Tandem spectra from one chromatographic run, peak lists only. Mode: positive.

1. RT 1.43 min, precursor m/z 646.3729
Strong, 40-100% at m/z 646.371.
Medium, 10-40% at m/z 547.268.
Weak, 0-10% at m/z 461.282 460.280 119.087 100.112 279.119 133.085 89.063 177.112 413.198 459.260 133.064 134.088.

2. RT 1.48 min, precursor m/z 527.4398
Strong, 40-100% at m/z 527.441.
Medium, 10-40% at m/z 59.063.
Weak, 0-10% at m/z 219.173 510.395 426.220 125.108 425.211 491.312 426.154 184.071 509.285 468.283 486.298 100.114.

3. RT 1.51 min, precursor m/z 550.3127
Strong, 40-100% at m/z 533.290 119.086 507.249.
Medium, 10-40% at m/z 533.209 237.160 409.264 425.206 509.094 533.783 309.132 175.057 413.201 490.126 100.110.

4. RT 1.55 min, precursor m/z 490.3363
Strong, 40-100% at m/z 88.113.
Medium, 10-40% at m/z 88.077 445.189.
Weak, 0-10% at m/z 431.206 100.113.

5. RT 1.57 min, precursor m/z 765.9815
Strong, 40-100% at m/z 518.319.
Medium, 10-40% at m/z 459.248 765.982.
Weak, 0-10% at m/z 519.325 104.106.

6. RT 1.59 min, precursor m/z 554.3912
Strong, 40-100% at m/z 496.339.
Medium, 10-40% at m/z 184.073 554.391.
Weak, 0-10% at m/z 478.327 104.108.

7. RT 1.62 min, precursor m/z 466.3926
Strong, 40-100% at m/z 449.364 431.352 413.342.
Medium, 10-40% at m/z 389.341 403.361 224.173 100.113 395.327.
Weak, 0-10% at m/z 225.183 291.235 223.174 277.215 371.331 133.102.

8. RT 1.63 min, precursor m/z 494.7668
Strong, 40-100% at m/z 477.215 229.004 88.112 435.172.
Medium, 10-40% at m/z 477.364 184.077 183.042 395.225 379.113 477.273.
Weak, 0-10% at m/z 100.117 476.369 435.158 82.986.

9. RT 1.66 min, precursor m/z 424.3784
Strong, 40-100% at m/z 239.149 407.337.
Medium, 10-40% at m/z 133.086 89.061.
Weak, 0-10% at m/z 177.111 195.123 151.096 407.255.

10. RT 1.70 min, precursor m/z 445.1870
Strong, 40-100% at m/z 445.188.
Medium, 10-40% at m/z 389.126 223.053.
Weak, 0-10% at m/z 279.112 333.069 57.075 243.179 241.198 213.163 271.192 215.138 141.068 335.167 333.061.

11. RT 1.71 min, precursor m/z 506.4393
Strong, 40-100% at m/z 506.438.
Medium, 10-40% at m/z 100.113 461.183.
Weak, 0-10% at m/z 446.183 239.148 433.158 83.088 504.828 489.213 321.029 407.333 335.172 405.120 223.047.

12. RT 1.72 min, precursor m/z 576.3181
Strong, 40-100% at m/z 576.319 435.169 477.215.
Medium, 10-40% at m/z 229.001 100.112.
Weak, 0-10% at m/z 379.107 183.041 559.293 165.031 518.326 417.159.

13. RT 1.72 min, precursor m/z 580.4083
Strong, 40-100% at m/z 522.354.
Medium, 10-40% at m/z 580.405 184.072.
Weak, 0-10% at m/z 504.342 104.107.

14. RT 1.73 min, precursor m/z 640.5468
Strong, 40-100% at m/z 640.550.
Medium, 10-40% at m/z 100.113.
Weak, 0-10% at m/z 577.487 281.250 317.272 83.087 541.452 127.112 461.441 299.259 622.379 580.375 184.076.

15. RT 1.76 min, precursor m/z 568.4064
Strong, 40-100% at m/z 510.352.
Medium, 10-40% at m/z 184.072 568.406.
Weak, 0-10% at m/z 100.112 492.341 509.263.

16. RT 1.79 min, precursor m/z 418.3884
Strong, 40-100% at m/z 418.390 100.112.
Medium, 10-40% at m/z 345.205.
Weak, 0-10% at m/z 88.114 358.164 401.260 83.088 55.056 88.079 319.187 159.076.

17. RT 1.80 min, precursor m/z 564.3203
Strong, 40-100% at m/z 564.323 235.147.
Medium, 10-40% at m/z 331.145 100.114 465.216 340.255.
Weak, 0-10% at m/z 547.270 237.163 339.250 220.125 313.137 223.146 413.196 119.085.

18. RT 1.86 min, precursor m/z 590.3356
Strong, 40-100% at m/z 435.169 590.334.
Medium, 10-40% at m/z 491.230 229.002.
Weak, 0-10% at m/z 100.113 183.041 379.109 532.335 165.030 473.261 417.151.

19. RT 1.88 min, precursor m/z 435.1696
Strong, 40-100% at m/z 435.166.
Medium, 10-40% at m/z 229.002 183.042 165.030.
Weak, 0-10% at m/z 379.103 117.010 147.019 417.152 159.021 135.015 215.082 83.051 352.162 151.113.

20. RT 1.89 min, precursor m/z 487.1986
Strong, 40-100% at m/z 487.199.
Medium, 10-40% at m/z 353.126 219.053.
Weak, 0-10% at m/z 443.317 367.143 353.183 485.653 443.359 426.266.

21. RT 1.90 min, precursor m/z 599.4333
Strong, 40-100% at m/z 319.194 599.434.
Weak, 0-10% at m/z 470.232 219.174 526.293 512.361 364.188.

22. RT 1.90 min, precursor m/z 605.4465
Strong, 40-100% at m/z 325.212 605.439.
Weak, 0-10% at m/z 88.111 433.763 59.063 319.187 100.112 515.194.

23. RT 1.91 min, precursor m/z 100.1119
Strong, 40-100% at m/z 55.058 83.088 100.115.
Weak, 0-10% at m/z 53.043.

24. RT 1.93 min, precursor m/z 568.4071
Strong, 40-100% at m/z 510.355.
Medium, 10-40% at m/z 568.407 184.073.
Weak, 0-10% at m/z 492.343 104.108.

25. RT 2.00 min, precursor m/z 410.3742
Strong, 40-100% at m/z 410.372.
Medium, 10-40% at m/z 59.063.
Weak, 0-10% at m/z 375.258 393.257 369.198 163.071 149.023 308.221 251.152 238.152 235.103 88.113 352.327 100.112.

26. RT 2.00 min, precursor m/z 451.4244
Strong, 40-100% at m/z 434.156 352.321 451.427.
Medium, 10-40% at m/z 100.113.
Weak, 0-10% at m/z 335.295 378.096 244.996 433.147 377.097 415.339 83.087 322.025 148.119.

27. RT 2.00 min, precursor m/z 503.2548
Strong, 40-100% at m/z 503.257 447.196.
Medium, 10-40% at m/z 313.121.
Weak, 0-10% at m/z 283.113 257.060 369.183 227.046 171.118 83.050 175.011 133.062 228.997 119.084 231.082.

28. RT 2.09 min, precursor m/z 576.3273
Strong, 40-100% at m/z 576.327 531.274 119.086.
Medium, 10-40% at m/z 397.202 263.128 88.113 133.065.
Weak, 0-10% at m/z 411.182 433.156 307.118 235.148 243.102.

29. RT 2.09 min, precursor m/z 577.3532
Strong, 40-100% at m/z 532.277.
Medium, 10-40% at m/z 119.086 398.205 120.089 263.127 88.113.
Weak, 0-10% at m/z 264.131 531.273 133.065 397.202 412.183 434.158 411.179 307.119.

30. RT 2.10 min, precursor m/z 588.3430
Strong, 40-100% at m/z 433.154 100.113.
Medium, 10-40% at m/z 377.091.
Weak, 0-10% at m/z 489.219 83.087 321.030 532.260 244.996.

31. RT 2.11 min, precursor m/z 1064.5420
Strong, 40-100% at m/z 576.328.
Medium, 10-40% at m/z 531.272 1064.533.

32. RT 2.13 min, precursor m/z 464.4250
Strong, 40-100% at m/z 171.138 464.429 88.113 292.300.
Medium, 10-40% at m/z 447.346 446.307 310.313 411.323 401.342 223.172 429.342 390.275 447.114.
Weak, 0-10% at m/z 303.177.

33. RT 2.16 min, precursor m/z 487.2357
Strong, 40-100% at m/z 487.235.
Medium, 10-40% at m/z 235.108 281.068 217.095.
Weak, 0-10% at m/z 151.051 431.166 446.130 197.007 427.211 149.034 443.327 133.044 179.000 135.118.

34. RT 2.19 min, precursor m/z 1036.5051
Strong, 40-100% at m/z 531.273 1036.512.
Medium, 10-40% at m/z 548.296.
Weak, 0-10% at m/z 397.202 119.084 411.181 489.222.

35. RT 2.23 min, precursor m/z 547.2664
Strong, 40-100% at m/z 488.281 547.265.
Medium, 10-40% at m/z 487.285 342.308 146.982 341.304 59.064.
Weak, 0-10% at m/z 443.317 86.099 545.618 147.989 105.108 529.439.

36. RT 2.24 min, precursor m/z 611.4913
Strong, 40-100% at m/z 295.195 551.434.
Weak, 0-10% at m/z 576.459 594.479 524.363 355.216 558.463 313.203 551.363 280.238 576.489 553.252.

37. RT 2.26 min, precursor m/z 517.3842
Strong, 40-100% at m/z 517.382.
Medium, 10-40% at m/z 461.183 237.146.
Weak, 0-10% at m/z 405.123 239.161 321.235 301.211 223.051 303.229 349.059 459.204 457.179 369.182 297.124.

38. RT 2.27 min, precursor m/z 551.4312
Strong, 40-100% at m/z 551.438 534.288 295.194.
Medium, 10-40% at m/z 119.086 120.089.
Weak, 0-10% at m/z 238.165 59.063 237.163 414.201 310.136 309.131 184.073 236.149 298.132.

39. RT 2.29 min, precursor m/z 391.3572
Strong, 40-100% at m/z 149.023.
Medium, 10-40% at m/z 391.354 167.033 331.148.
Weak, 0-10% at m/z 279.161 59.063 235.144 57.075 113.135 237.166 308.175 177.085 71.089 308.137.

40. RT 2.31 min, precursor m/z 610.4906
Strong, 40-100% at m/z 575.468 593.482.
Medium, 10-40% at m/z 557.457 279.234 403.356.
Weak, 0-10% at m/z 277.217 311.257 539.441 184.071 557.429 391.365 529.458 297.245 100.114.

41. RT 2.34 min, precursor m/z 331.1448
Strong, 40-100% at m/z 331.146 220.124 235.149.
Medium, 10-40% at m/z 205.102 236.119.
Weak, 0-10% at m/z 149.022 314.143 98.986 251.147 91.057 237.165 313.134 219.116 252.999.

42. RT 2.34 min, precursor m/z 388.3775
Strong, 40-100% at m/z 388.377 100.113.
Medium, 10-40% at m/z 328.232 371.320 129.053 371.222 327.223 83.086.
Weak, 0-10% at m/z 241.180 259.197 111.047 289.255 55.057 147.062.

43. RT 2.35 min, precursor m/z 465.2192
Strong, 40-100% at m/z 235.147 331.147.
Medium, 10-40% at m/z 220.126 223.148 237.164 197.072.
Weak, 0-10% at m/z 281.114 225.064 405.214 361.202 236.111 119.088 313.141 205.103.

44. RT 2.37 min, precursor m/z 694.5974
Strong, 40-100% at m/z 694.596.
Medium, 10-40% at m/z 579.533 100.113.
Weak, 0-10% at m/z 634.443 577.480 184.074 633.438 595.500 636.423 692.392 83.087 407.260 676.406 297.252.

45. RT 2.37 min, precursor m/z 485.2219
Strong, 40-100% at m/z 485.221 305.231.
Medium, 10-40% at m/z 429.156 365.257 223.053 321.209 373.095.
Weak, 0-10% at m/z 279.119 327.222 241.062 215.140 335.168 365.299 205.038.

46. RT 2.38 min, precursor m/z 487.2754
Strong, 40-100% at m/z 487.278.
Weak, 0-10% at m/z 219.053 341.304 353.131 307.232 146.981 281.066 404.230 427.309 367.253 485.746 443.315 366.287 306.239.

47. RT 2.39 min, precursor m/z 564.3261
Strong, 40-100% at m/z 564.325.
Medium, 10-40% at m/z 331.145 235.147.
Weak, 0-10% at m/z 505.252 465.219 220.125 237.163 223.147 313.135 529.420 547.435 100.113 219.171 225.069.

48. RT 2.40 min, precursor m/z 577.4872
Strong, 40-100% at m/z 577.480.
Medium, 10-40% at m/z 532.276 559.470 119.086.
Weak, 0-10% at m/z 391.356 541.464 321.210 398.203 120.088 133.062 279.225 308.118 264.128 545.425.

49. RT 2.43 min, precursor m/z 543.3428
Strong, 40-100% at m/z 543.343.
Weak, 0-10% at m/z 506.365 104.108 513.812 329.204 321.245 503.259 341.302 472.429 526.418 330.212 483.207 506.288 423.192.

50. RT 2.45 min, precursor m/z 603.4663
Strong, 40-100% at m/z 321.210 603.467.

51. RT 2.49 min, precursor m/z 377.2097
Strong, 40-100% at m/z 336.185.
Medium, 10-40% at m/z 256.964.
Weak, 0-10% at m/z 334.171 321.029 359.304 317.022.

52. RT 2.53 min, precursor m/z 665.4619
Strong, 40-100% at m/z 665.458.
Medium, 10-40% at m/z 100.113.
Weak, 0-10% at m/z 638.309 637.306 654.324 605.426 655.347 447.158 83.087 318.134 446.166 184.069 605.302 446.146.

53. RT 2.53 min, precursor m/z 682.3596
Strong, 40-100% at m/z 682.362.
Medium, 10-40% at m/z 637.304 581.242.
Weak, 0-10% at m/z 525.176 393.087 680.182 337.022.

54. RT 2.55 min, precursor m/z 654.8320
Strong, 40-100% at m/z 637.303 581.241 638.308.
Medium, 10-40% at m/z 582.245 525.179.
Weak, 0-10% at m/z 337.023 393.085 469.117 526.183 654.833.

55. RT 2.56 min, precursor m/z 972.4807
Strong, 40-100% at m/z 637.304.
Medium, 10-40% at m/z 654.331 972.479 581.242.
Weak, 0-10% at m/z 638.310.

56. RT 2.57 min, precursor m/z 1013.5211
Strong, 40-100% at m/z 637.303 736.410.
Medium, 10-40% at m/z 1013.516 654.329 581.240.
Weak, 0-10% at m/z 974.930 638.297 737.405 100.113.

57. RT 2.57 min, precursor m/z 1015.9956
Strong, 40-100% at m/z 659.283 736.411 1015.992.
Weak, 0-10% at m/z 739.412 639.310 637.308 738.414 638.305 737.426 737.393 660.293.

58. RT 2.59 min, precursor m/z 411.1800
Strong, 40-100% at m/z 133.065.
Medium, 10-40% at m/z 310.215 411.186 309.204 197.118.
Weak, 0-10% at m/z 277.109 105.070 195.123 277.091 243.107.

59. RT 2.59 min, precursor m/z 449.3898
Strong, 40-100% at m/z 431.350 449.391 403.362.
Medium, 10-40% at m/z 413.339 59.062 414.342 393.072 366.174 261.253.
Weak, 0-10% at m/z 395.327 315.238 393.098 147.117 279.221.

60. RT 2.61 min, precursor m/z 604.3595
Strong, 40-100% at m/z 604.364.
Medium, 10-40% at m/z 531.284 74.098.
Weak, 0-10% at m/z 321.218 544.200 119.088 396.187 569.472 531.259 531.247 133.067 263.126 133.103 395.184.

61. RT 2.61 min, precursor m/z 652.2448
Strong, 40-100% at m/z 635.292.
Weak, 0-10% at m/z 643.332 184.073 644.306 523.177 579.232.

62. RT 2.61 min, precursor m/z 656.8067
Strong, 40-100% at m/z 639.309 637.305.
Medium, 10-40% at m/z 583.248 581.241 656.805 654.330.
Weak, 0-10% at m/z 582.245 640.316 527.186 525.179 638.308 526.181 648.297 393.089.

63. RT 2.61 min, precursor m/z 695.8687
Strong, 40-100% at m/z 637.305 638.310.
Medium, 10-40% at m/z 581.246 654.332 655.335 582.245.
Weak, 0-10% at m/z 695.874 525.179 100.113 59.063 687.293 337.021 639.337 526.171.

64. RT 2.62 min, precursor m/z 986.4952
Strong, 40-100% at m/z 682.361 637.305.
Medium, 10-40% at m/z 986.498 654.334 581.242.
Weak, 0-10% at m/z 659.286 638.321 660.292.

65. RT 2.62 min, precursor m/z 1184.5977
Strong, 40-100% at m/z 531.273 1184.596.
Medium, 10-40% at m/z 637.305 548.300.
Weak, 0-10% at m/z 397.200 654.329 411.179 119.086.

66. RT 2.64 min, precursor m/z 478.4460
Strong, 40-100% at m/z 478.448 88.113.
Medium, 10-40% at m/z 377.211.
Weak, 0-10% at m/z 425.329 88.078 461.350 397.358 443.335 461.163 418.189 317.191 461.204 415.347 161.133.

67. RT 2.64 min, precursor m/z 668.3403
Strong, 40-100% at m/z 637.305.
Medium, 10-40% at m/z 581.240 654.328 668.346.
Weak, 0-10% at m/z 525.187 660.287 393.081.

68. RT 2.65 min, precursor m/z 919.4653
Strong, 40-100% at m/z 637.306 531.276.
Medium, 10-40% at m/z 638.309 581.241 654.329 548.302.
Weak, 0-10% at m/z 919.467 525.183 397.202 119.085 582.243 263.129 682.363 859.230.

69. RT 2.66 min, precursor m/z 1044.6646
Strong, 40-100% at m/z 408.368 637.308 984.528 391.342.
Medium, 10-40% at m/z 654.340 195.122 974.938 1044.666.
Weak, 0-10% at m/z 659.287 736.289 391.282 1014.942 531.270 149.023.

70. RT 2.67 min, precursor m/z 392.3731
Strong, 40-100% at m/z 392.373.
Medium, 10-40% at m/z 149.023.
Weak, 0-10% at m/z 151.096 150.028 167.034 271.945 357.305 133.084 168.037 347.310 310.226 280.161 332.251 238.153.

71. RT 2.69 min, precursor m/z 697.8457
Strong, 40-100% at m/z 637.307.
Medium, 10-40% at m/z 638.301 659.284 581.248 100.114 582.239.
Weak, 0-10% at m/z 581.230 525.173 639.302 638.351 657.270 59.063 393.091 697.853.

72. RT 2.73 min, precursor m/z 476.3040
Strong, 40-100% at m/z 283.049 476.304 459.188.
Medium, 10-40% at m/z 217.125 219.124 459.281 282.052 218.127 393.223.
Weak, 0-10% at m/z 291.144 133.086 310.155 293.146 172.114.

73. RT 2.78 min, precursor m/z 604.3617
Strong, 40-100% at m/z 604.362.
Medium, 10-40% at m/z 74.098 531.269.
Weak, 0-10% at m/z 119.085 397.198 544.381 263.128 559.307 324.284 307.118 559.291 546.347.

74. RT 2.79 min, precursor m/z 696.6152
Strong, 40-100% at m/z 696.607.
Medium, 10-40% at m/z 100.112.
Weak, 0-10% at m/z 636.461 581.541 281.247 59.063 317.269 309.280 565.455 579.496 679.418 83.087 299.255 636.387.

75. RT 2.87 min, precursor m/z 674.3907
Strong, 40-100% at m/z 674.397.
Medium, 10-40% at m/z 433.151 100.113.
Weak, 0-10% at m/z 614.185 614.408 377.093 616.185 532.245 184.076 575.487 83.086 614.304 575.464 143.119.

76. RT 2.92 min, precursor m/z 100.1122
Strong, 40-100% at m/z 55.058 83.087 100.114.
Weak, 0-10% at m/z 53.042.

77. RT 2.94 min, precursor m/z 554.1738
Strong, 40-100% at m/z 371.101 355.071.
Medium, 10-40% at m/z 554.179 281.050 223.063 266.999 207.032 420.188.
Weak, 0-10% at m/z 341.019 419.180 297.086 537.141 552.481 519.148.

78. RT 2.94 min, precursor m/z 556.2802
Strong, 40-100% at m/z 539.253.
Medium, 10-40% at m/z 373.100 159.080 357.067.
Weak, 0-10% at m/z 483.190 539.145 371.102 371.234 283.048 231.081 225.060 223.062 372.096 356.076.

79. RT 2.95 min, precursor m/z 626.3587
Strong, 40-100% at m/z 626.356.
Medium, 10-40% at m/z 433.371 88.114.
Weak, 0-10% at m/z 609.405 539.250 563.363 527.336 573.490 609.389 541.342 88.075 609.288 624.389 609.442.

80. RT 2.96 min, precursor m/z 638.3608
Strong, 40-100% at m/z 638.362.
Medium, 10-40% at m/z 582.247 100.113.
Weak, 0-10% at m/z 539.262 526.187 553.251 394.095 159.083 603.512 621.317 553.271 621.274 581.234 445.394.

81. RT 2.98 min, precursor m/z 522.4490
Strong, 40-100% at m/z 505.421 522.444.
Medium, 10-40% at m/z 469.402 487.417 184.073.
Weak, 0-10% at m/z 357.285 349.300 451.407 445.397 504.403 504.348 265.221 421.335 339.284.

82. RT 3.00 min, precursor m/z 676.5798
Strong, 40-100% at m/z 676.587.
Medium, 10-40% at m/z 100.113 616.176.
Weak, 0-10% at m/z 616.432 184.071 132.138 577.336 616.148 559.464 577.482 635.454 576.339 557.151 617.180.

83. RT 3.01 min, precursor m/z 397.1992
Strong, 40-100% at m/z 397.196 119.087.
Medium, 10-40% at m/z 263.127.
Weak, 0-10% at m/z 135.079 133.069 217.119 239.138 91.058.

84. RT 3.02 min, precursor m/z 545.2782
Strong, 40-100% at m/z 435.170 545.279.
Medium, 10-40% at m/z 229.002 183.041.
Weak, 0-10% at m/z 379.106 417.174.

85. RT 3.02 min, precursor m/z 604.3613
Strong, 40-100% at m/z 604.366.
Medium, 10-40% at m/z 74.099 531.267 587.319.
Weak, 0-10% at m/z 587.340 397.202 435.171 119.082 100.112 59.067 531.242 88.115 517.287.

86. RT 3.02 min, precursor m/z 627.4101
Strong, 40-100% at m/z 219.173 627.413.
Medium, 10-40% at m/z 610.397.
Weak, 0-10% at m/z 565.349.

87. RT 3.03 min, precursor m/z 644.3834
Strong, 40-100% at m/z 644.386 435.171 545.283.
Medium, 10-40% at m/z 229.004.
Weak, 0-10% at m/z 379.113 531.268 183.042 545.138 459.291 459.269 133.084 119.087 263.133 100.112.

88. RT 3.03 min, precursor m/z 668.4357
Strong, 40-100% at m/z 668.437.
Medium, 10-40% at m/z 59.063.
Weak, 0-10% at m/z 651.330 608.315 569.389 623.268 100.106.

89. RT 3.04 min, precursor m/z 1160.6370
Strong, 40-100% at m/z 630.377.
Medium, 10-40% at m/z 531.271 1160.644.
Weak, 0-10% at m/z 1098.574 397.197.

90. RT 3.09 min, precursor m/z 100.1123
Strong, 40-100% at m/z 55.058 83.088 100.114.
Weak, 0-10% at m/z 53.041.

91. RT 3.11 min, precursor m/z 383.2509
Strong, 40-100% at m/z 323.226 383.253.

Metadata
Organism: Homo sapiens
Treatment: peak exercise
Clinical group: scleroderma, high risk, normal pulmonary pressures
Material: plasma
Method: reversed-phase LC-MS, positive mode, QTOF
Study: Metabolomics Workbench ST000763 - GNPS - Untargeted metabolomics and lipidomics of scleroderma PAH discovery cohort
